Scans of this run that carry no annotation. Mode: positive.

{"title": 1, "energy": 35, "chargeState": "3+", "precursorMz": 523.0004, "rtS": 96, "data": [[133.086, 100], [177.112, 64], [173.465, 54], [221.138, 28], [173.455, 28], [199.125, 28], [197.128, 12], [282.144, 10], [283.175, 10], [131.070, 10], [265.165, 9], [723.434, 9], [155.081, 9], [605.678, 8], [397.244, 8], [393.653, 8], [872.549, 7], [353.217, 7], [731.818, 6], [243.150, 6], [245.097, 6], [159.101, 6], [211.261, 5], [212.163, 5], [211.106, 5], [198.261, 5], [140.566, 5]]}

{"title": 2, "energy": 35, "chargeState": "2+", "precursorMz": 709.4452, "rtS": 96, "data": [[133.085, 100], [173.464, 83], [177.112, 52], [221.138, 50], [127.086, 21], [173.454, 19], [155.081, 18], [226.118, 14], [366.139, 13], [722.753, 13], [1048.644, 12], [1260.730, 12], [254.112, 12], [268.128, 11], [199.125, 11], [254.149, 11], [1250.032, 11], [229.323, 10], [297.155, 10], [129.102, 10], [171.076, 9], [201.865, 9], [335.937, 9], [156.600, 8], [140.719, 8], [149.664, 8], [143.196, 7]]}

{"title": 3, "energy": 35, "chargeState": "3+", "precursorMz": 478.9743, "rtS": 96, "data": [[133.086, 100], [173.458, 88], [177.112, 50], [221.138, 28], [173.467, 27], [199.125, 16], [377.221, 15], [484.640, 11], [461.286, 11], [124.080, 10], [1292.600, 10], [858.707, 10], [1381.117, 9], [609.757, 9], [239.148, 8], [194.651, 7], [133.783, 7], [127.087, 6], [126.338, 5]]}

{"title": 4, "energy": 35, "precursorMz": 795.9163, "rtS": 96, "data": [[795.925, 100], [155.081, 76], [169.133, 63], [171.076, 57], [127.086, 52], [268.129, 43], [233.128, 42], [188.076, 38], [697.861, 37], [534.309, 37], [129.102, 37], [528.588, 36], [296.780, 35], [86.096, 33], [226.118, 32], [169.029, 30], [120.080, 29], [125.872, 28], [86.060, 27], [94.123, 20]]}

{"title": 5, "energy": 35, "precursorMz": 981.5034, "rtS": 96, "data": [[981.502, 100], [171.076, 16], [143.081, 16], [268.128, 14], [226.118, 14], [129.102, 14], [155.081, 13], [127.086, 12], [191.917, 10], [270.145, 10], [677.687, 9], [304.122, 9], [641.123, 8], [348.102, 8], [806.412, 8], [466.888, 8], [971.959, 8], [215.166, 8], [298.142, 8], [228.096, 8], [171.112, 8], [115.086, 7], [146.996, 6], [109.125, 6]]}

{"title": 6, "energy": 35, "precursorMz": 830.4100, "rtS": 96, "data": [[830.405, 100], [171.076, 22], [534.373, 18], [691.229, 18], [349.686, 18], [127.086, 15], [129.102, 14], [120.081, 13], [144.868, 12], [140.978, 11], [116.070, 10], [112.015, 10]]}

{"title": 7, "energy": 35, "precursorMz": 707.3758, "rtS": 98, "data": [[365.108, 100], [365.068, 3]]}

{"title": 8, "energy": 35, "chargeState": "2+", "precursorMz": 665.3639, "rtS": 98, "data": [[665.366, 100], [173.460, 38], [133.086, 17], [155.081, 11], [177.112, 10], [226.118, 10], [221.138, 10], [353.182, 9], [129.102, 9], [268.128, 8], [242.150, 8], [169.133, 8], [395.194, 7], [339.202, 7], [127.087, 6], [467.262, 6], [296.124, 6], [171.076, 6], [466.229, 5], [199.124, 5], [537.268, 5], [297.192, 5], [240.134, 5], [242.114, 5], [426.235, 5], [309.190, 5], [155.099, 5], [197.129, 4], [141.102, 4], [422.239, 4], [156.065, 4], [226.154, 4], [323.171, 4], [409.208, 4], [1314.059, 4], [1048.657, 4]]}

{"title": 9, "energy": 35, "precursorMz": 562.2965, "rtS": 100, "data": [[562.295, 100], [87.044, 10], [129.102, 10], [89.060, 9], [155.081, 8], [127.087, 7], [171.076, 6], [493.238, 6], [518.270, 5], [463.228, 5], [104.107, 5], [268.129, 5], [86.060, 4], [544.286, 4], [86.096, 4], [120.080, 4], [406.210, 4], [133.085, 4], [128.062, 4], [321.191, 4], [355.293, 3], [126.880, 3], [84.959, 3], [108.974, 3]]}

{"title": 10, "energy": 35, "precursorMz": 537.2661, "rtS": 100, "data": [[537.265, 100], [127.086, 20], [89.059, 18], [339.203, 17], [155.081, 13], [296.123, 12], [473.214, 12], [133.086, 12], [171.076, 11], [242.149, 10], [364.116, 9], [302.055, 9], [140.070, 9], [419.482, 9], [304.856, 8], [296.159, 8], [86.060, 8], [143.959, 8], [472.533, 8], [293.156, 8]]}

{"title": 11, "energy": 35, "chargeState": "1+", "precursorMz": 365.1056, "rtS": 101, "data": [[365.106, 100], [347.095, 2], [70.065, 1], [305.083, 1], [203.052, 1], [86.955, 1], [186.832, 1], [351.006, 1], [106.934, 1], [241.057, 1]]}

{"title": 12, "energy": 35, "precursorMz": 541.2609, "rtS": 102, "data": [[541.261, 100], [160.108, 8], [72.081, 7], [133.085, 7], [130.097, 6], [89.059, 6], [86.096, 6], [129.102, 5], [127.086, 5], [327.202, 5], [242.150, 5], [171.076, 5], [155.081, 5], [86.060, 4], [112.087, 4], [273.232, 4], [282.104, 3], [162.794, 3], [107.909, 3], [195.113, 3]]}

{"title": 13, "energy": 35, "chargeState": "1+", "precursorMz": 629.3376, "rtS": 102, "data": [[226.118, 100], [129.102, 98], [155.081, 97], [431.191, 97], [89.059, 95], [284.122, 83], [361.185, 78], [474.232, 70], [319.175, 69], [589.886, 69], [531.253, 67], [460.706, 66], [117.850, 64], [556.561, 64], [526.360, 63], [181.135, 63], [233.809, 61], [460.493, 61], [261.798, 58], [210.133, 58], [432.252, 57]]}

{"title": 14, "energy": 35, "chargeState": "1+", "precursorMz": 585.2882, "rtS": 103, "data": [[585.283, 100], [86.096, 17], [89.059, 17], [160.108, 8], [517.275, 8], [133.086, 7], [127.086, 6], [82.013, 6], [465.758, 6], [473.371, 5], [366.718, 5], [124.996, 5], [112.086, 5]]}

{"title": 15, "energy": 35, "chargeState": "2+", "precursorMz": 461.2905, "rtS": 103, "data": [[173.464, 100], [121.064, 95], [133.086, 68], [165.090, 46], [768.537, 34], [177.111, 33], [129.102, 32], [401.179, 29], [265.126, 22], [615.391, 21], [420.982, 20], [209.117, 20], [391.679, 19], [519.774, 19], [311.169, 18], [198.556, 17], [308.796, 17], [272.108, 16], [216.077, 16], [155.218, 16], [473.373, 16], [271.555, 16], [153.542, 16], [158.273, 15], [220.522, 14], [133.479, 14], [112.987, 13], [96.701, 13], [126.516, 13], [130.897, 12], [94.664, 12], [107.925, 10], [102.102, 10], [103.897, 10], [98.776, 10], [108.836, 10]]}

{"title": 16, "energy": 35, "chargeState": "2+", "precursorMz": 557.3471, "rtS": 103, "data": [[105.070, 100], [133.086, 47], [121.064, 35], [992.597, 30], [177.112, 20], [269.153, 18], [173.456, 11], [165.091, 10], [147.080, 10], [993.601, 10], [173.465, 9], [147.362, 9], [225.127, 8], [221.138, 8], [131.085, 7], [131.070, 6], [147.353, 6], [696.436, 6], [679.409, 5], [489.284, 5], [591.355, 5], [975.571, 5], [223.111, 5], [371.228, 5], [209.117, 5], [313.180, 5], [106.073, 5], [283.174, 5], [193.122, 4], [117.090, 4], [297.191, 4], [199.125, 4], [876.529, 4], [767.467, 4], [207.638, 4], [265.165, 4]]}

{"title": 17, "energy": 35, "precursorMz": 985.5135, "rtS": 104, "data": [[985.511, 100], [398.434, 2], [343.137, 2], [140.148, 1], [160.903, 1], [133.018, 1], [97.124, 1]]}

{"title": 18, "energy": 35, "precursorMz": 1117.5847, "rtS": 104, "data": [[1117.590, 100], [520.469, 3], [330.135, 3], [748.926, 2], [290.248, 2], [321.851, 2], [206.884, 2], [238.828, 2], [282.088, 2], [183.022, 2], [226.993, 2], [126.894, 2], [111.144, 1], [112.909, 1]]}

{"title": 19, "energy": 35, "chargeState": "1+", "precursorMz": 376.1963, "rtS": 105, "data": [[376.196, 100], [277.127, 7], [120.080, 5], [70.065, 5], [220.105, 4], [121.064, 3], [319.173, 3], [305.120, 3], [62.025, 2], [301.892, 2], [353.364, 2], [235.195, 2], [156.947, 2]]}

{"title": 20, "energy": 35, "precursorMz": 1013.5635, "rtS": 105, "data": [[1013.567, 100], [645.444, 2], [804.400, 2], [267.978, 2], [118.991, 1], [117.063, 1]]}

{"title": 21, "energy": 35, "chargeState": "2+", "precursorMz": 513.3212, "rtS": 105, "data": [[105.070, 100], [133.086, 31], [121.064, 29], [904.544, 28], [177.112, 14], [173.465, 12], [269.154, 11], [165.091, 10], [173.456, 9], [225.127, 9], [147.080, 7], [199.125, 7], [887.512, 7], [149.096, 5], [131.070, 5], [131.085, 5], [905.548, 4], [209.117, 4], [191.106, 4], [221.138, 4], [757.205, 4], [175.096, 4], [876.531, 4], [328.204, 4], [635.386, 4], [679.412, 3], [309.188, 3], [106.073, 3], [119.085, 3], [231.958, 3], [103.054, 3], [170.088, 3], [149.858, 3], [130.097, 3], [128.690, 2], [125.863, 2]]}

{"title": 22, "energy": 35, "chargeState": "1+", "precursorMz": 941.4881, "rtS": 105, "data": [[941.484, 100], [243.124, 1], [826.259, 1], [765.128, 1], [470.756, 1], [490.983, 1], [193.118, 1], [116.143, 1], [142.069, 1], [101.118, 1], [102.121, 1], [104.962, 1], [98.120, 1]]}

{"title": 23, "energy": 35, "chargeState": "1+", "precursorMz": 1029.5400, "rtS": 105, "data": [[1029.538, 100], [606.320, 1], [181.804, 1], [267.085, 1], [676.248, 1], [190.922, 1], [115.911, 1], [193.006, 1], [128.836, 1], [122.046, 1], [151.098, 1], [110.125, 1], [121.012, 1], [104.901, 1]]}

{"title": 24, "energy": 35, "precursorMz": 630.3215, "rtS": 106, "data": [[630.315, 100], [89.059, 26], [133.086, 24], [129.102, 19], [431.191, 17], [284.124, 15], [269.859, 12], [166.820, 12], [227.256, 12], [181.125, 11], [171.900, 11], [130.159, 11], [365.144, 11], [212.139, 11], [105.070, 11], [301.877, 11], [211.216, 11], [282.952, 10]]}

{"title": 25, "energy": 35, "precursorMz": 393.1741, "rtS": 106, "data": [[70.065, 100], [329.157, 49], [255.873, 41], [341.853, 38], [70.095, 37], [265.093, 36], [156.028, 35]]}

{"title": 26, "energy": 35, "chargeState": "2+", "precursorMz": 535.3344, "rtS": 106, "data": [[105.069, 100], [948.572, 36], [133.086, 35], [121.064, 31], [173.465, 24], [177.112, 21], [173.455, 15], [269.153, 13], [147.080, 10], [225.126, 10], [221.138, 10], [165.091, 9], [949.578, 8], [271.154, 6], [313.179, 5], [788.472, 5], [131.070, 5], [149.095, 4], [261.372, 4], [500.341, 4], [145.415, 4], [223.223, 4], [162.892, 3], [106.073, 3], [106.980, 3], [119.049, 3], [126.612, 3], [102.360, 2]]}

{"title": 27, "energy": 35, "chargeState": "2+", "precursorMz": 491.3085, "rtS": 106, "data": [[105.070, 100], [133.086, 32], [860.519, 32], [121.064, 31], [173.456, 19], [173.466, 14], [177.112, 14], [269.153, 11], [165.091, 10], [861.523, 9], [225.127, 8], [147.080, 7], [843.491, 7], [209.117, 5], [131.070, 5], [106.073, 5], [131.085, 4], [221.138, 4], [547.332, 3], [149.095, 3], [103.054, 3], [366.732, 3], [964.580, 3], [119.049, 3], [258.049, 2], [407.691, 2], [408.163, 2], [652.408, 2], [453.024, 2], [474.979, 2], [200.798, 2], [197.462, 2]]}

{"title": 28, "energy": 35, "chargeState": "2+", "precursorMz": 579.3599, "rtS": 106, "data": [[133.086, 100], [121.064, 63], [177.112, 47], [1036.624, 32], [173.457, 30], [269.153, 29], [221.138, 27], [225.127, 26], [147.080, 24], [147.355, 20], [165.091, 16], [199.125, 14], [173.466, 13], [147.365, 13], [117.091, 12], [1037.617, 11], [696.436, 11], [131.085, 11], [175.096, 10], [784.492, 10], [353.217, 9], [811.489, 9], [147.375, 9], [949.836, 8], [147.345, 8], [872.549, 8], [635.384, 8], [403.479, 8], [965.588, 8], [147.336, 8], [832.503, 8], [219.122, 7], [251.664, 7], [450.275, 7], [283.176, 7], [265.165, 7]]}

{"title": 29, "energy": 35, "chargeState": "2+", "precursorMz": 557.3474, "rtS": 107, "data": [[105.070, 100], [133.086, 72], [992.600, 50], [121.064, 49], [173.456, 34], [173.466, 34], [147.360, 30], [372.232, 27], [177.112, 24], [221.138, 23], [269.152, 21], [147.350, 20], [165.091, 15], [147.341, 13], [147.080, 13], [147.370, 12], [225.127, 12], [540.418, 12], [147.379, 12], [725.365, 11], [805.136, 11], [312.156, 11], [211.142, 10], [310.917, 10], [162.748, 10], [696.437, 9], [219.577, 9], [243.152, 9], [147.471, 8], [172.457, 8], [133.898, 8], [160.092, 8], [147.331, 7], [133.512, 7], [109.161, 7], [116.188, 6]]}

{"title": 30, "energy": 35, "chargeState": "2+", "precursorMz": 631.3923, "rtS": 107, "data": [[1140.686, 100], [133.085, 57], [225.127, 57], [177.112, 33], [147.080, 31], [121.064, 26], [1141.689, 23], [173.464, 20], [269.153, 18], [373.216, 17], [1036.624, 16], [131.085, 15], [221.138, 12], [1123.661, 11], [251.143, 10], [199.125, 10], [570.848, 9], [149.096, 8], [223.111, 7], [131.070, 7], [165.090, 7], [397.242, 6], [784.491, 6], [696.438, 6], [265.163, 6], [249.126, 6], [980.598, 5], [828.514, 5], [767.464, 5], [309.190, 5], [173.455, 5], [1024.618, 5], [283.175, 5], [1037.618, 5], [811.484, 4], [1068.643, 4]]}

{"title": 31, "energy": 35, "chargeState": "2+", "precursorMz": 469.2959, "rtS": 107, "data": [[105.070, 100], [121.064, 32], [133.086, 27], [816.494, 24], [173.460, 18], [177.112, 12], [165.091, 10], [799.466, 10], [147.080, 8], [283.174, 7], [269.153, 7], [284.178, 5], [452.365, 5], [817.498, 4], [225.127, 4], [221.138, 4], [106.073, 4], [191.106, 4], [209.117, 3], [131.085, 3], [547.331, 3], [175.096, 3], [134.089, 3], [149.096, 3], [199.125, 3], [122.068, 2], [639.371, 2], [226.131, 2]]}

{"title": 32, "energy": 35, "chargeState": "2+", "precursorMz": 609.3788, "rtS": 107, "data": [[1096.660, 100], [133.085, 45], [225.127, 42], [1097.664, 25], [147.080, 25], [177.112, 21], [121.064, 20], [373.216, 19], [992.596, 16], [173.465, 14], [269.153, 14], [1079.629, 12], [251.142, 10], [131.085, 10], [221.138, 9], [147.363, 8], [696.437, 7], [131.070, 7], [353.217, 7], [784.486, 7], [313.178, 6], [149.095, 6], [173.455, 6], [147.353, 6], [980.590, 5], [1024.616, 5], [609.383, 5], [199.124, 5], [936.569, 5], [165.090, 5], [223.110, 4], [964.580, 4], [147.343, 4], [496.805, 4], [740.468, 4], [429.762, 4]]}

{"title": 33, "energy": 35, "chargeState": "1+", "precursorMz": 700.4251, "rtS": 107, "data": [[105.070, 100], [89.060, 79], [121.065, 76], [133.087, 74], [269.155, 39], [683.404, 30], [177.113, 28], [700.431, 25], [147.081, 17], [131.086, 15], [87.044, 13], [225.129, 13], [313.182, 11], [251.145, 8], [165.092, 7], [579.339, 7], [131.071, 7], [175.097, 6], [119.049, 6], [223.113, 6], [149.097, 6], [209.119, 5], [95.049, 4], [639.377, 4], [221.139, 4], [93.070, 4], [103.055, 4], [225.118, 4], [107.071, 3], [135.080, 3], [129.070, 3], [91.054, 3], [119.086, 3], [323.188, 3], [396.939, 3], [168.099, 3]]}

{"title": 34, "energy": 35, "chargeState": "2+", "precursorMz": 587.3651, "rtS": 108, "data": [[1052.635, 100], [173.458, 74], [225.127, 53], [133.085, 52], [121.064, 36], [147.080, 31], [177.112, 22], [1053.637, 20], [1035.605, 19], [948.567, 16], [269.153, 15], [173.467, 13], [149.096, 12], [1086.436, 10], [1139.863, 10], [293.431, 10], [131.085, 9], [944.900, 8], [165.303, 8], [801.418, 8], [160.817, 8], [175.097, 8], [131.189, 7], [121.069, 7], [131.070, 7], [143.906, 7], [138.783, 6], [170.274, 6], [108.736, 6], [144.200, 6], [108.290, 5], [108.771, 5], [117.790, 5]]}

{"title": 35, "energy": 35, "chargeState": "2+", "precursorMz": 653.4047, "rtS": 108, "data": [[173.464, 100], [1184.709, 83], [133.086, 60], [225.127, 58], [121.065, 38], [177.112, 35], [147.080, 33], [1185.711, 24], [173.455, 24], [1080.651, 21], [1249.133, 18], [653.404, 17], [131.070, 16], [131.085, 15], [269.152, 14], [804.804, 14], [187.920, 14], [553.320, 14], [743.022, 14], [199.124, 14], [623.239, 14], [149.096, 13], [540.837, 13], [212.396, 13], [231.450, 12], [320.214, 12], [221.138, 12], [353.217, 12], [587.312, 12], [159.745, 11], [208.042, 11], [225.690, 11], [173.760, 11], [136.162, 10], [134.338, 10], [137.347, 9]]}

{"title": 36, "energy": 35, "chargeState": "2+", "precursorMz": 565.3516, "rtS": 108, "data": [[1008.607, 100], [173.461, 54], [133.085, 30], [1009.611, 21], [991.581, 19], [225.127, 18], [147.080, 17], [177.112, 16], [269.153, 14], [121.064, 13], [904.544, 13], [221.138, 12], [373.217, 12], [131.085, 8], [106.073, 7], [175.096, 6], [554.717, 5], [980.599, 5], [685.699, 5], [949.736, 5], [322.677, 5], [273.576, 5], [288.976, 4], [502.598, 4], [251.143, 4], [306.872, 4], [165.091, 4], [156.755, 3], [134.167, 3], [159.654, 3], [128.987, 3], [131.199, 3], [114.243, 3], [112.070, 3], [116.359, 3], [122.557, 3]]}

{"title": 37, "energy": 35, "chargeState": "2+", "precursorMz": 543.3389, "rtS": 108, "data": [[105.070, 100], [964.582, 28], [133.086, 15], [965.587, 9], [225.127, 9], [147.080, 8], [173.456, 7], [121.064, 6], [173.466, 6], [947.557, 6], [147.354, 5], [147.364, 5], [269.153, 5], [860.523, 4], [103.054, 4], [177.111, 3], [106.073, 3], [147.344, 3], [131.070, 3], [221.138, 2], [149.096, 2], [147.270, 2], [131.085, 2], [879.182, 2]]}

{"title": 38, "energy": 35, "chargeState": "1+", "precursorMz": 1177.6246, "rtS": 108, "data": [[1177.623, 100], [1129.090, 3], [998.045, 3], [1071.346, 3], [451.880, 2], [202.222, 2], [130.845, 2], [130.850, 2], [124.033, 2], [147.146, 2], [116.914, 2], [126.844, 2]]}

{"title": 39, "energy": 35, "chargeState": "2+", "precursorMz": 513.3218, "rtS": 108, "data": [[105.070, 100], [133.086, 40], [121.064, 36], [904.545, 30], [177.112, 17], [327.202, 13], [173.465, 12], [269.153, 11], [887.518, 9], [173.455, 8], [147.355, 8], [147.080, 8], [165.091, 8], [496.392, 8], [328.204, 7], [225.127, 7], [175.096, 6], [905.543, 6], [635.384, 6], [147.365, 5], [309.190, 5], [131.085, 4], [832.501, 4], [221.138, 4], [283.175, 4], [652.411, 4], [147.345, 4], [199.125, 4], [147.375, 4], [102.067, 4], [173.096, 4], [975.609, 3], [313.179, 3], [223.110, 3], [774.586, 3], [284.123, 3]]}

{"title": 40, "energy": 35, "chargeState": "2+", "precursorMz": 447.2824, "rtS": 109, "data": [[105.070, 100], [121.064, 31], [173.465, 19], [133.085, 16], [772.465, 16], [173.456, 14], [177.111, 10], [755.441, 9], [147.080, 8], [773.472, 6], [269.154, 5], [225.127, 5], [131.086, 4], [314.497, 4], [106.073, 4], [235.685, 4], [193.740, 4], [212.004, 3], [167.241, 3], [161.103, 3], [143.842, 3], [131.070, 3], [101.946, 3], [129.537, 3], [131.366, 3], [117.695, 3], [102.924, 3], [108.724, 2], [107.050, 2], [95.613, 2]]}

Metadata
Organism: Homo sapiens
Acquired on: Obitrap ID-X Tribrid
Material: tibial bone
Time: 2-10 days (fresh, pre-placement)
Clinical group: deceased body donor
Decomposition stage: Fresh
Method: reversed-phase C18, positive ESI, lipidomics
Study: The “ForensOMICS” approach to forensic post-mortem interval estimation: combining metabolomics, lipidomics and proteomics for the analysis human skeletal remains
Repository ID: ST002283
